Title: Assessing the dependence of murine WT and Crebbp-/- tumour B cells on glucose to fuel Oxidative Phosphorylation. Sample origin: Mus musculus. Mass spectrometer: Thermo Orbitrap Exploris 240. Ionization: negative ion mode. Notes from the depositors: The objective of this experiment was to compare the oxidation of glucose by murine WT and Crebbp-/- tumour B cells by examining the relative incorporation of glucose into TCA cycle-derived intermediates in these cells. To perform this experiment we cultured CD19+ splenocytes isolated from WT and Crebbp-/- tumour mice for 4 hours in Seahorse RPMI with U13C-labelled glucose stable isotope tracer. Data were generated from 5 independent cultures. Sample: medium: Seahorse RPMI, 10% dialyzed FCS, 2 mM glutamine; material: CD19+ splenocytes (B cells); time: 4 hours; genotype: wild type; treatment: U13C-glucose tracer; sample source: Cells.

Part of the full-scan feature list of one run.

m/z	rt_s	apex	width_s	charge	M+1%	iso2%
427.653	395	3.5e4	5	-	-	-
331.480	395	3.4e4	13	-	-	-
606.328	395	3.3e4	8	-	-	-
625.993	395	3.3e4	6	-	-	-
132.030	395	3.2e4	8	-	-	-
131.035	396	1.8e5	18	-	-	-
254.939	396	1.7e5	23	-	-	-
102.020	396	1.5e5	16	-	-	-
253.942	396	7.6e4	22	-	-	-
839.338	396	7.4e4	8	-	-	-
118.993	396	6.8e4	13	-	-	-
330.481	396	6.1e4	12	-	-	-
286.880	396	6.0e4	12	-	-	-
100.971	396	5.0e4	23	-	-	-
74.940	396	5.0e4	15	-	-	-
498.325	396	4.7e4	10	-	-	-
464.986	396	4.6e4	11	-	-	-
500.322	396	4.3e4	11	-	-	-
288.877	396	4.2e4	10	-	-	-
103.040	396	4.0e4	46	-	-	-
517.324	396	3.7e4	6	-	-	-
87.009	397	6.3e5	34	1	5	-
117.019	397	5.1e5	16	1	6	-
88.004	397	4.9e5	17	-	-	-
128.035	397	3.4e5	19	-	-	-
112.999	397	2.8e5	14	-	-	-
112.986	397	2.6e5	15	-	-	-
162.982	397	1.9e5	14	-	-	-
133.052	397	1.4e5	11	-	-	-
119.035	397	1.3e5	20	-	-	-
213.077	397	1.1e5	21	-	-	-
199.954	397	7.2e4	22	-	-	-
301.983	397	6.3e4	11	-	-	-
123.949	397	6.3e4	14	-	-	-
348.888	397	4.9e4	19	-	-	-
90.019	397	4.7e4	26	-	-	-
222.080	397	3.8e4	24	-	-	-
211.001	397	2.1e5	6	-	-	-
129.056	397	1.5e5	58	-	-	-
127.015	397	9.5e4	20	-	-	-
72.993	397	8.5e4	16	-	-	-
236.928	397	8.4e4	24	-	-	-
130.889	397	7.7e4	20	-	-	-
146.867	397	6.0e4	20	-	-	-
121.033	397	5.4e4	12	-	-	-
198.934	397	4.6e4	16	-	-	-
346.056	397	4.4e4	51	-	-	-
378.134	398	2.1e5	7	-	-	-
406.902	398	2.0e5	5	-	-	-
116.035	398	1.7e5	16	-	-	-
174.947	398	1.6e5	4	-	-	-
216.018	398	1.3e5	7	-	-	-
440.872	398	1.2e5	5	-	-	-
164.039	398	1.1e5	5	-	-	-
335.902	398	9.7e4	6	-	-	-
105.019	398	8.8e4	15	-	-	-
118.051	398	7.6e4	7	-	-	-
128.892	398	7.1e4	20	-	-	-
396.865	398	7.0e4	5	-	-	-
306.077	398	5.5e4	9	-	-	-
414.876	398	5.2e4	6	-	-	-
246.050	398	3.9e4	6	-	-	-
246.066	398	3.9e4	13	-	-	-
172.062	398	3.7e4	63	-	-	-
304.016	399	6.0e5	7	1	10	74
195.811	399	5.1e5	4	-	-	-
457.145	399	4.1e5	9	1	17	41
336.898	399	3.9e5	7	1	27	15
135.030	399	3.5e5	8	-	-	-
515.104	399	2.8e5	7	-	-	-
363.971	399	2.4e5	7	-	-	-
157.051	399	2.3e5	131	-	-	-
361.974	399	2.0e5	7	-	-	-
390.886	399	1.7e5	6	1	28	40
575.059	399	1.4e5	7	-	-	-
188.093	399	1.3e5	7	-	-	-
421.930	399	1.1e5	6	-	-	-
132.868	399	1.0e5	44	-	-	-
365.968	399	1.0e5	6	-	-	-
308.010	399	9.3e4	7	-	-	-
234.921	399	8.6e4	8	-	-	-
419.933	399	7.9e4	6	-	-	-
319.990	399	7.9e4	6	-	-	-
150.887	399	6.8e4	4	-	-	-
152.884	399	6.4e4	6	-	-	-
197.082	399	5.8e4	69	-	-	-
423.927	399	5.4e4	5	-	-	-
77.016	399	5.3e4	31	-	-	-
198.077	399	4.4e4	72	-	-	-
321.987	399	4.2e4	6	-	-	-
140.035	399	4.2e4	52	-	-	-
201.113	399	4.1e4	7	-	-	-
377.948	399	4.1e4	6	-	-	-
239.004	399	3.8e4	6	-	-	-
282.135	399	3.6e4	6	-	-	-
784.150	399	3.6e4	5	-	-	-
169.087	399	3.3e4	72	-	-	-
417.180	400	5.4e5	8	1	18	32
287.912	400	3.7e5	8	-	-	-
517.100	400	2.2e5	7	1	20	24
130.957	400	2.1e5	7	-	-	-
115.040	400	2.0e5	72	-	-	-
212.928	400	2.0e5	8	-	-	-
215.056	400	1.8e5	50	-	-	-
167.021	400	1.6e5	6	-	-	-
226.012	400	1.6e5	5	-	-	-
289.909	400	1.5e5	8	-	-	-
573.062	400	1.2e5	7	-	-	-
229.072	400	1.1e5	8	-	-	-
273.101	400	9.9e4	7	-	-	-
132.954	400	9.6e4	7	-	-	-
270.898	400	9.3e4	7	-	-	-
294.993	400	8.7e4	7	-	-	-
290.906	400	8.4e4	7	-	-	-
328.169	400	8.1e4	8	-	-	-
189.077	400	7.1e4	12	-	-	-
205.072	400	6.2e4	19	-	-	-
728.189	400	6.0e4	7	-	-	-
244.023	400	5.9e4	6	-	-	-
329.153	400	5.5e4	6	-	-	-
244.119	400	5.4e4	67	-	-	-
224.093	400	5.3e4	49	-	-	-
204.051	400	4.9e4	7	-	-	-
631.021	400	4.4e4	5	-	-	-
175.061	400	4.4e4	10	-	-	-
190.036	400	4.3e4	11	-	-	-
193.014	400	4.2e4	13	-	-	-
670.229	400	4.2e4	8	-	-	-
181.029	400	4.1e4	8	-	-	-
158.046	400	3.7e4	34	-	-	-
389.889	400	3.5e4	6	-	-	-
183.103	400	3.2e4	32	-	-	-
140.072	401	1.5e5	72	-	-	-
173.009	401	1.4e5	19	-	-	-
171.832	401	1.1e5	5	-	-	-
310.130	401	1.1e5	11	-	-	-
201.077	401	1.1e5	90	-	-	-
238.128	401	1.0e5	13	-	-	-
173.082	401	9.3e4	25	-	-	-
668.233	401	8.3e4	10	-	-	-
386.182	401	8.0e4	45	-	-	-
215.092	401	7.7e4	90	-	-	-
293.176	401	7.1e4	43	-	-	-
311.114	401	6.4e4	7	-	-	-
142.051	401	5.9e4	31	-	-	-
542.007	401	5.8e4	6	-	-	-
203.055	401	3.8e4	25	-	-	-
112.015	401	3.7e4	33	-	-	-
111.045	401	3.6e4	160	-	-	-
297.153	401	3.5e4	4	-	-	-
212.093	401	3.4e4	53	-	-	-
268.901	402	1.9e5	8	-	-	-
99.009	402	1.4e5	54	-	-	-
243.087	402	1.2e5	8	-	-	-
226.108	402	8.6e4	26	-	-	-
173.829	402	6.4e4	10	-	-	-
228.009	402	6.2e4	9	-	-	-
726.192	402	5.6e4	7	-	-	-
164.035	402	4.8e4	93	-	-	-
181.062	402	4.7e4	13	-	-	-
422.159	402	4.7e4	7	-	-	-
239.093	402	4.6e4	108	-	-	-
201.040	402	4.1e4	102	-	-	-
372.971	402	4.0e4	11	-	-	-
241.072	402	3.9e4	107	-	-	-
158.082	402	3.6e4	27	-	-	-
241.108	402	3.5e4	12	-	-	-
275.098	402	3.5e4	6	-	-	-
194.906	403	4.9e5	5	-	-	-
183.082	403	4.9e5	4	-	-	-
364.889	403	3.6e5	7	1	18	52
169.834	403	3.4e5	11	-	-	-
167.837	403	3.4e5	12	-	-	-
135.895	403	2.6e5	4	-	-	-
157.037	403	2.4e5	7	-	-	-
171.832	403	1.3e5	7	-	-	-
310.902	403	1.3e5	4	-	-	-
233.924	403	1.3e5	8	-	-	-
242.103	403	1.2e5	8	-	-	-
172.830	403	9.9e4	15	-	-	-
74.962	403	6.4e4	12	-	-	-
216.088	403	5.3e4	9	-	-	-
254.103	403	4.4e4	151	-	-	-
326.125	403	4.3e4	11	-	-	-
217.108	403	3.8e4	4	-	-	-
225.077	403	3.7e4	102	-	-	-
327.109	403	3.4e4	4	-	-	-
141.021	403	3.3e4	16	-	-	-
184.062	404	2.0e5	73	-	-	-
170.833	404	1.4e5	16	-	-	-
229.001	404	3.8e4	11	-	-	-
174.829	404	3.7e4	13	-	-	-
82.954	404	3.4e4	7	-	-	-
303.002	404	3.4e4	6	-	-	-
224.013	405	3.5e5	9	-	-	-
74.025	405	1.6e5	92	-	-	-
307.067	405	7.5e4	7	-	-	-
167.052	405	3.7e4	39	-	-	-
168.836	406	1.0e5	13	-	-	-
435.101	406	6.7e4	8	-	-	-
456.131	406	5.7e4	7	-	-	-
264.005	407	6.1e4	7	-	-	-
229.997	407	4.6e4	14	-	-	-
267.025	407	3.9e4	6	-	-	-
115.007	407	3.2e4	94	-	-	-
225.066	408	4.6e5	8	-	-	-
222.065	408	7.4e4	9	-	-	-
166.050	408	4.7e4	17	-	-	-
251.063	408	4.4e4	6	-	-	-
291.066	409	1.1e5	11	-	-	-
189.140	409	4.3e4	20	-	-	-
369.043	410	1.1e5	11	-	-	-
165.058	410	9.7e4	9	-	-	-
179.056	410	5.9e4	20	-	-	-
383.177	410	3.5e4	7	-	-	-
398.180	410	7.7e4	9	-	-	-
209.074	410	7.4e4	8	-	-	-
368.046	410	3.3e4	10	-	-	-
186.089	411	8.7e4	10	-	-	-
166.058	411	6.2e4	31	-	-	-
357.197	411	5.2e4	8	-	-	-
378.146	412	7.8e4	22	-	-	-
178.072	412	6.6e4	13	-	-	-
213.150	412	3.7e4	127	-	-	-
469.013	412	3.5e4	31	-	-	-
106.041	413	1.9e5	5	-	-	-
410.042	414	7.5e4	32	-	-	-
166.050	415	6.6e4	15	-	-	-
379.138	415	5.9e4	29	-	-	-
654.238	415	3.5e4	24	-	-	-
168.050	416	3.4e5	41	-	-	-
312.011	416	1.1e5	26	-	-	-
527.133	416	6.1e4	22	-	-	-
395.090	416	5.9e4	24	-	-	-
207.050	416	4.3e4	22	-	-	-
154.947	417	3.5e5	29	-	-	-
292.891	417	5.3e4	23	-	-	-
179.035	417	4.9e4	94	-	-	-
377.983	417	3.2e4	21	-	-	-
343.063	418	2.5e5	22	-	-	-
421.168	418	1.5e5	32	-	-	-
381.203	418	1.2e5	41	1	22	-
632.256	418	1.2e5	31	1	25	-
290.029	418	1.1e5	29	-	-	-
167.054	418	7.2e4	34	-	-	-
411.090	418	6.3e4	27	-	-	-
505.151	418	5.4e4	22	-	-	-
380.186	418	5.0e4	19	-	-	-
302.055	418	4.7e4	9	-	-	-
168.059	418	4.1e4	41	-	-	-
268.071	418	3.8e4	30	-	-	-
421.041	418	3.4e4	14	-	-	-
254.015	419	1.3e5	34	-	-	-
305.994	419	5.1e4	24	-	-	-
162.960	419	4.7e4	30	-	-	-
209.091	419	3.6e4	17	-	-	-
286.014	419	3.6e4	26	-	-	-
228.932	419	3.5e4	26	-	-	-
280.903	419	3.2e4	24	-	-	-
355.098	420	2.9e5	29	-	-	-
217.048	420	1.8e5	9	-	-	-
470.009	420	1.2e5	31	-	-	-
235.954	420	1.1e5	21	-	-	-
298.914	420	7.9e4	25	-	-	-
399.124	420	6.5e4	25	-	-	-
219.045	420	6.3e4	14	-	-	-
351.177	420	4.6e4	8	-	-	-
285.045	420	4.0e4	7	-	-	-
444.199	420	3.7e4	31	-	-	-
206.047	421	5.9e5	32	-	-	-
181.072	421	5.4e5	10	1	8	-
250.037	421	2.1e5	32	-	-	-
174.955	421	1.4e5	29	-	-	-
272.019	421	1.3e5	26	-	-	-
240.022	421	5.5e4	26	-	-	-
222.021	421	3.4e4	25	-	-	-
377.142	422	5.8e5	32	-	-	-
173.957	422	2.0e5	29	-	-	-
491.991	422	7.0e4	21	-	-	-
363.023	422	6.9e4	8	-	-	-
288.058	422	6.9e4	26	-	-	-
122.968	422	6.1e4	32	-	-	-
220.936	422	5.0e4	22	-	-	-
392.160	422	4.0e4	8	-	-	-
172.000	422	4.0e4	120	-	-	-
358.880	422	3.9e4	30	-	-	-
150.112	422	3.5e4	127	-	-	-
320.896	422	3.4e4	15	-	-	-
569.968	422	3.2e4	26	-	-	-
392.032	423	6.8e4	32	-	-	-
188.939	423	4.2e4	28	-	-	-
312.972	423	3.7e4	38	-	-	-
356.101	423	3.6e4	22	-	-	-
284.024	423	3.3e4	20	-	-	-
116.929	424	5.2e5	4	-	-	-
272.883	424	1.2e5	6	-	-	-
195.906	424	1.2e5	4	-	-	-
165.058	424	1.1e5	11	-	-	-
366.035	424	6.3e4	22	-	-	-
166.059	424	5.4e4	35	-	-	-
313.931	424	5.1e4	34	-	-	-
155.947	424	4.2e4	31	-	-	-
273.076	424	3.9e4	36	-	-	-
235.121	424	3.5e4	21	-	-	-
95.976	425	5.8e4	8	-	-	-
308.057	425	1.2e5	41	-	-	-
166.050	425	5.2e4	21	-	-	-
194.940	427	6.7e4	28	-	-	-
266.038	428	5.0e4	35	-	-	-
169.051	428	4.3e4	115	-	-	-
240.143	428	4.2e4	147	-	-	-
308.099	429	4.8e4	9	-	-	-
662.102	429	3.3e4	32	-	-	-
165.019	430	5.8e5	28	-	-	-
293.016	430	3.8e4	7	-	-	-
292.016	431	3.6e5	9	-	-	-
303.131	431	1.0e5	9	-	-	-
329.139	431	7.5e4	7	-	-	-
310.078	431	6.1e4	9	-	-	-
307.095	431	6.0e4	11	-	-	-
239.115	431	5.7e4	9	-	-	-
334.136	431	4.6e4	14	-	-	-
201.071	431	3.7e4	22	-	-	-
359.093	431	3.4e4	12	-	-	-
239.140	432	2.8e5	148	-	-	-
220.050	432	1.5e5	12	-	-	-
328.925	432	5.2e4	49	-	-	-
222.047	432	4.9e4	12	-	-	-
297.153	432	3.9e4	36	-	-	-
215.033	432	3.6e4	7	-	-	-
235.121	432	3.4e4	7	-	-	-
348.087	432	3.2e4	11	-	-	-
106.041	433	1.8e5	7	-	-	-
607.252	433	1.3e5	12	-	-	-
126.905	433	9.9e4	150	-	-	-
109.041	433	8.6e4	4	-	-	-
136.052	433	5.3e4	16	-	-	-
78.919	433	4.8e4	147	-	-	-
370.156	433	3.8e4	10	-	-	-
369.993	433	3.2e4	7	-	-	-
355.182	434	5.4e5	13	1	8	-
289.050	434	2.1e5	14	-	-	-
250.064	434	1.5e5	13	-	-	-
149.055	434	1.0e5	15	-	-	-
629.234	434	9.1e4	14	-	-	-
166.051	434	5.7e4	16	-	-	-
288.054	434	4.9e4	16	-	-	-
184.073	434	4.6e4	13	-	-	-
500.138	434	3.9e4	12	-	-	-
396.164	435	3.8e5	13	-	-	-
167.066	435	1.6e5	16	-	-	-
135.971	435	1.2e5	155	-	-	-
283.053	435	6.3e4	12	-	-	-
323.020	435	4.5e4	13	-	-	-
263.067	435	4.4e4	12	-	-	-
148.033	435	3.4e4	18	-	-	-
185.076	436	6.9e5	13	-	-	-
129.019	436	5.9e5	150	1	7	-
371.160	436	3.9e5	10	-	-	-
74.024	436	3.6e5	16	-	-	-
367.027	436	3.1e5	13	1	10	-
423.208	436	1.3e5	14	1	15	-
123.048	436	1.3e5	15	-	-	-
475.134	436	6.4e4	13	-	-	-
366.031	436	6.2e4	15	-	-	-
445.005	436	5.8e4	14	-	-	-
92.035	437	4.9e5	16	-	-	-
118.041	437	3.0e5	16	-	-	-
105.038	437	2.7e5	15	-	-	-
111.009	437	8.9e4	47	-	-	-
305.010	437	8.4e4	13	-	-	-
303.122	437	7.9e4	13	-	-	-
145.030	437	7.4e4	13	-	-	-
211.073	437	4.9e4	18	-	-	-
90.019	437	4.6e4	23	-	-	-
265.148	437	4.4e4	44	-	-	-
147.045	437	3.9e4	70	-	-	-
158.034	437	3.6e4	13	-	-	-
248.072	438	2.4e5	20	-	-	-
172.993	438	5.4e4	45	-	-	-
265.002	438	4.5e4	15	-	-	-
267.000	438	4.2e4	15	-	-	-
189.140	438	3.5e4	26	-	-	-
353.043	439	5.7e4	5	-	-	-
424.192	439	4.8e4	18	-	-	-
568.165	439	3.6e4	4	-	-	-
375.950	439	3.2e5	7	1	15	16
313.051	439	3.2e5	6	-	-	-
546.183	439	1.4e5	6	-	-	-
208.017	439	1.3e5	6	-	-	-
299.969	439	1.1e5	9	-	-	-
165.058	439	9.6e4	18	1	22	-
577.097	439	9.2e4	8	-	-	-
543.161	439	7.6e4	5	-	-	-
693.180	439	7.4e4	6	-	-	-
332.073	439	5.4e4	5	-	-	-
203.056	439	4.0e4	113	-	-	-
482.092	440	3.1e5	6	-	-	-
671.198	440	1.2e5	6	-	-	-
298.972	440	1.2e5	9	-	-	-
